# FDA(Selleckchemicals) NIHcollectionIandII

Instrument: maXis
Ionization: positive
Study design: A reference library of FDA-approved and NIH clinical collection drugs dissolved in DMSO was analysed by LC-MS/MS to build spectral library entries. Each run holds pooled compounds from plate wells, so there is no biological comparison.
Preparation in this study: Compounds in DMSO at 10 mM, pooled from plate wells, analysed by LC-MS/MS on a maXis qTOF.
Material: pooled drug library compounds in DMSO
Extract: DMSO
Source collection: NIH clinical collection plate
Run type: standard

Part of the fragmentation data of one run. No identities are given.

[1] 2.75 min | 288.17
strong (>30%): 288.17
medium (5-30%): 288.08 286.19 263.92 245.94 243.91 243.11 232.86 222.91 199.12 184.87 184.50 182.09 176.94 173.02 172.02 171.03 170.10 170.02 167.92 167.08 157.06 155.55 153.06 134.04 129.07 79.47
weak (<5%): 286.07

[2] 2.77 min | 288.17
strong (>30%): 288.17
medium (5-30%): 243.11 182.10 172.02 171.03 170.02 157.09 109.00
weak (<5%): 288.00 286.07 236.59 225.03 216.89 198.09 186.34 184.11 183.10 181.09 168.08 163.93 156.08 155.37 134.04 131.97 130.97 123.04 118.05 103.05

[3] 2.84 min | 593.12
strong (>30%): 308.05
medium (5-30%): 310.15 310.05 309.05
weak (<5%): 564.36 338.00

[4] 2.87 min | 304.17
strong (>30%): 304.17 243.12 182.10
medium (5-30%): 302.19 302.12 281.88 279.01 244.11 199.12 193.09 186.06 183.10 181.08 180.08 173.07 167.07 166.08 165.07 158.07 156.08 155.08 154.06 132.04 112.76 97.07 76.78 53.96 48.28

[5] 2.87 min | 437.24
strong (>30%): 437.24
medium (5-30%): 437.38 437.33 400.41 305.16 305.01 303.08 286.64 276.17 162.95

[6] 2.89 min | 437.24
strong (>30%): 437.24
medium (5-30%): 426.74 397.74 383.02 361.57 351.10 335.29 335.05 325.05 297.42 192.05 141.96

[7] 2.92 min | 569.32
strong (>30%): 569.32
medium (5-30%): 549.53 545.49 519.45 464.32 393.93 203.15
weak (<5%): 569.24 521.85 476.85 470.72 375.07 214.02 161.42

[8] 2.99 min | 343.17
strong (>30%): 343.17 182.12
medium (5-30%): 325.15 183.12 165.11 164.11
weak (<5%): 341.16 341.05 323.08 307.19 306.88 225.57 190.16 173.08 166.11 164.07 156.07 144.05 140.50 139.07 136.12 131.75 108.66 105.07 97.05 75.46 75.30 49.39

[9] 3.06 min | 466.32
strong (>30%): 466.32 360.29
medium (5-30%): 464.34 463.32 393.61 391.31 384.62 380.94 362.30 361.76 361.29 349.42 329.22 321.06 316.98 286.19 222.95 218.16 203.41 201.16 200.16 197.13 173.08 157.10 155.08 125.52 100.11 71.48

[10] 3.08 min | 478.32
strong (>30%): 478.32
medium (5-30%): 301.18 283.17 259.17 241.16 213.16 199.15 197.13 100.11
weak (<5%): 478.20 408.11 393.60 373.90 354.56 284.17 273.19 260.17 257.15 242.17 240.15 214.17 213.20 209.14 200.15 163.08 159.12 137.10 94.12

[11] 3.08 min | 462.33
strong (>30%): 462.32
medium (5-30%): 460.31 459.32 393.36 370.98 352.75 314.08 313.08 312.08 259.17 240.19 199.15 174.08 173.07
weak (<5%): 367.91 334.24 316.58 284.19 243.17 239.18 226.17 218.16 217.15 213.16 211.17 203.11 167.11 100.11

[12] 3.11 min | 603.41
strong (>30%): 603.40
medium (5-30%): 601.40 543.38 402.27 375.28 374.27 253.20 149.14 100.11
weak (<5%): 559.21 543.43 515.80 356.26 304.23 271.21 270.22 257.19 254.20 227.18 226.18 214.16 197.13 173.07 163.11 159.12 135.11 125.72 98.06

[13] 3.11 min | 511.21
strong (>30%): 511.21 509.15
medium (5-30%): 511.35 511.32 511.15 442.03 338.08 337.08 304.04 245.12 237.20 196.06 176.12
weak (<5%): 510.93 509.31 508.30 491.21 393.23 336.08 313.98 197.07

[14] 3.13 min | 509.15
strong (>30%): 509.15
medium (5-30%): 507.33 507.23 506.37 481.93 470.12 469.11 468.12 379.11 360.28 337.07 336.08 325.05 312.02 298.91 284.13 195.05 153.10 140.02 132.08 52.00
weak (<5%): 509.32 490.22 404.11 196.06

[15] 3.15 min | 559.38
strong (>30%): 559.37 557.43 460.30
medium (5-30%): 557.37 556.87 461.31 399.32 398.30 373.75 366.27 356.30 305.27 304.97 283.20 283.17 241.17 225.14 217.16 215.19 207.11 199.15 157.10 155.98 143.15 142.12 100.11 100.08 59.97

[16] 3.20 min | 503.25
strong (>30%): 503.24
medium (5-30%): 327.18 326.10 312.08 297.13 269.14 173.07
weak (<5%): 482.16 432.07 413.11 358.13 328.09 325.17 316.19 313.13 298.03 279.08 268.99 266.13 254.14 234.79 173.34 165.07 165.03 153.39 99.09 76.23 53.03

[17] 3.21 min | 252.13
strong (>30%): 252.12
medium (5-30%): 251.82 250.21 249.68 248.90 240.01 238.89 238.11 220.18 219.52 210.03 205.01 203.95 185.98 183.94 176.09 171.52 168.92 147.12 135.11 94.01 78.17

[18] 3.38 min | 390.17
strong (>30%): 390.16
medium (5-30%): 374.15 373.16 372.15 371.26 365.84 358.14 354.50 344.98 341.56 308.90 291.90 278.48 261.65 236.15 211.01 210.07 179.09 149.05 147.06 146.05 139.06 132.99 124.63 112.17 111.05 109.05 80.07

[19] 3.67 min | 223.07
strong (>30%): 223.06 209.01 208.04 207.03
medium (5-30%): 210.45 210.01 207.20 193.05 192.00 191.00 190.02 176.04 166.96 162.93 159.97 155.11 146.24 140.07 132.97 129.98 122.05 117.96 117.08 113.06 101.01 99.89 90.28 56.62

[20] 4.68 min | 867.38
strong (>30%): 454.17 453.17
medium (5-30%): 455.17

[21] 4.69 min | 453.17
strong (>30%): 453.17
weak (<5%): 361.96 359.25 356.91 301.18 219.10 100.14

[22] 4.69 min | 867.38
strong (>30%): 453.17
medium (5-30%): 455.17 454.17
weak (<5%): 437.20

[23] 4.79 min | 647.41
strong (>30%): 353.21 336.20 335.20
medium (5-30%): 354.21 337.20

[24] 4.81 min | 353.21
strong (>30%): 314.22 313.22 295.20
medium (5-30%): 353.22 333.32 316.89 308.44 296.21 277.20 271.00 253.15 237.16 225.16 217.12 211.12 197.14 195.12 185.13 174.13 173.10 169.10 159.12 147.12 144.09 143.09 133.10 131.08 119.08

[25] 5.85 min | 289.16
strong (>30%): 289.15
medium (5-30%): 233.09 177.03
weak (<5%): 289.30 289.23 287.12 272.90 270.04 259.04 251.10 250.04 237.40 237.14 234.10 233.73 222.91 220.98 197.09 195.04 194.96 169.46 166.37 158.01 151.00 120.97 109.34 106.28

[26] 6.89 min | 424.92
strong (>30%): 424.92 422.92 280.85 278.85 276.85
medium (5-30%): 281.85 279.85 222.86 174.06 173.06 169.94
weak (<5%): 288.93 277.86 268.85 220.86 46.61

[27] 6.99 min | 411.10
strong (>30%): 411.09
weak (<5%): 410.99 409.28 408.29 402.03 388.92 373.12 371.16 368.07 351.85 339.83 314.21 263.10 225.05 224.06 147.74

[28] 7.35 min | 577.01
strong (>30%): 577.00
weak (<5%): 577.08 575.41 575.02 574.10 573.42 570.73 494.91 449.82 414.69 384.31 374.19

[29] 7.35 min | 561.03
strong (>30%): 559.02 558.02 476.93 458.92
medium (5-30%): 557.02 477.93 475.93 474.93 459.92 457.92 456.92

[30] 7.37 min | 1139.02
strong (>30%): 581.00 580.00 579.00 577.00
medium (5-30%): 582.00 578.01
weak (<5%): 1136.01 583.00
